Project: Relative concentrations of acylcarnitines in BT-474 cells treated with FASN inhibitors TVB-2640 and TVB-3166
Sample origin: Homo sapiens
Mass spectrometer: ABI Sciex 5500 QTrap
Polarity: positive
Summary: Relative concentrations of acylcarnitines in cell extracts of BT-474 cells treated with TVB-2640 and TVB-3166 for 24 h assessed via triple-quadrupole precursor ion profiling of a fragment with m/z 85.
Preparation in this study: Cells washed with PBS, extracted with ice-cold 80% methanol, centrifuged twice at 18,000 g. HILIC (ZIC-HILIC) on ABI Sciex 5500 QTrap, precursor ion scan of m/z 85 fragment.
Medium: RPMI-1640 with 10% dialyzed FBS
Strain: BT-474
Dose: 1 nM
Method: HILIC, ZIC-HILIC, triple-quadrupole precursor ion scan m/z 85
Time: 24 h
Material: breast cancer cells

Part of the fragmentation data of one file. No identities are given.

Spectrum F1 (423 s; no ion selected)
428.50 40
361.20 30
360.50 50
360.13 100
359.90 40
338.50 30
319.10 30
302.30 30
295.90 30
248.50 20
247.93 60
242.50 20
234.40 20
233.37 20
231.20 80
231.05 20
228.00 20
227.00 20
221.80 20
219.60 20
215.20 20
208.80 20
198.90 20
196.47 20
194.50 20
194.10 20
185.36 40
185.04 30

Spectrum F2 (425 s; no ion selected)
360.10 100
356.13 67
330.30 50
309.10 50
278.20 33
277.03 33
264.10 33
263.90 33
262.83 33
262.40 33
261.05 50
254.00 33
247.00 33
243.30 50
236.90 33
230.95 50
228.00 33
218.10 33
215.23 33
214.00 33
211.00 33
208.20 33
208.00 33
202.30 33
200.50 33
195.40 67
186.80 33
185.30 50

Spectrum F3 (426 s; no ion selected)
361.40 43
360.30 100
335.30 57
282.30 43
278.00 43
277.80 57
261.90 29
252.90 43
248.10 29
247.90 29
237.10 43
231.00 29
224.20 29
216.40 43
213.30 43
213.10 29
212.10 29
209.10 29
208.00 29
205.40 43
204.43 29
204.00 43
199.30 29
197.60 43
189.90 29
187.90 29
185.30 29
185.10 29

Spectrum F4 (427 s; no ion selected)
419.70 40
419.40 30
390.60 30
361.20 50
360.40 30
360.14 100
334.99 30
297.50 30
255.00 20
248.40 30
248.00 30
247.80 20
245.30 50
243.00 30
228.10 20
227.00 20
225.05 20
221.00 20
216.40 30
211.00 40
209.30 30
208.43 20
206.00 30
201.30 20
199.80 20
195.90 20
195.00 20
185.20 20

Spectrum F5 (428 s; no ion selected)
384.80 100
363.90 50
360.20 100
360.00 50
356.80 50
351.30 50
335.40 50
323.20 50
299.50 50
296.00 50
271.30 50
270.70 50
263.30 67
263.00 50
242.40 50
230.90 50
226.30 33
225.50 33
217.30 33
212.20 33
210.97 33
205.30 33
198.30 33
194.44 50
191.20 33
188.30 33
186.10 33
185.23 33

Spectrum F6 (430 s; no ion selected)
370.03 80
368.30 60
360.70 60
360.33 80
360.10 60
335.00 60
241.50 60
237.00 40
231.03 40
228.22 40
215.40 60
211.50 40
211.20 60
210.70 40
209.10 40
208.80 40
208.30 40
208.07 100
205.08 40
202.44 80
199.30 40
199.10 40
197.70 40
196.50 100
194.17 40
189.10 60
186.00 40
185.80 40

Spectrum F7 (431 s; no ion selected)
420.40 60
360.50 60
360.20 80
354.80 60
334.90 100
320.40 60
319.60 60
288.83 80
252.30 40
247.80 40
244.40 40
244.10 40
231.04 60
228.40 40
228.20 40
227.10 40
213.50 80
209.50 40
209.20 40
208.80 60
205.30 60
203.20 40
202.20 100
199.90 40
194.20 60
187.90 40
185.50 40
185.25 40

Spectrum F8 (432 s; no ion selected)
420.30 43
360.23 100
335.20 43
335.00 43
277.50 43
260.91 43
260.85 29
259.70 43
242.30 43
241.20 29
238.60 29
234.20 29
232.20 29
231.20 43
228.30 71
226.90 43
216.30 43
211.20 43
209.23 29
208.20 29
205.00 29
202.25 29
197.40 57
193.90 29
190.80 29
187.30 29
186.50 29
185.40 71

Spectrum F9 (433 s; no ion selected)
360.30 60
360.06 60
356.20 60
334.74 60
309.40 60
281.80 60
277.00 80
228.20 60
226.83 80
218.80 100
213.20 40
211.10 40
209.27 40
208.83 100
208.17 40
208.03 40
206.10 40
205.10 40
203.10 40
200.45 40
198.40 40
195.30 40
194.25 60
189.30 40
186.40 40
186.10 40
185.90 60
185.20 40

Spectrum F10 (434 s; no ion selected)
425.40 43
416.60 43
390.60 43
389.30 57
389.00 57
360.30 86
356.20 43
355.10 100
335.10 71
282.03 57
280.60 43
277.00 43
244.10 43
241.00 43
238.00 29
217.30 43
213.30 29
213.10 29
212.90 43
209.17 29
208.90 71
208.20 57
206.20 29
202.37 29
202.23 29
197.20 29
190.10 29
186.20 43

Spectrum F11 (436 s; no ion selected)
390.25 75
371.90 38
360.30 50
360.00 38
357.24 38
354.90 38
354.70 50
349.40 38
291.00 38
282.30 38
278.10 62
230.90 25
229.30 25
227.02 25
220.50 25
216.06 38
211.00 25
210.10 25
209.14 38
208.43 25
204.45 25
204.13 100
203.80 62
201.02 25
200.88 25
194.30 50
191.05 25
186.20 38

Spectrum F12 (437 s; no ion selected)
390.40 100
389.20 50
388.80 50
360.30 50
356.80 50
355.30 83
355.10 50
321.00 50
289.10 50
283.00 50
243.00 33
242.60 83
228.40 33
228.00 33
227.27 33
227.10 50
224.60 50
218.00 33
215.90 33
210.70 50
209.30 33
208.80 50
208.20 33
196.30 33
194.00 83
188.40 50
186.30 33
185.30 33
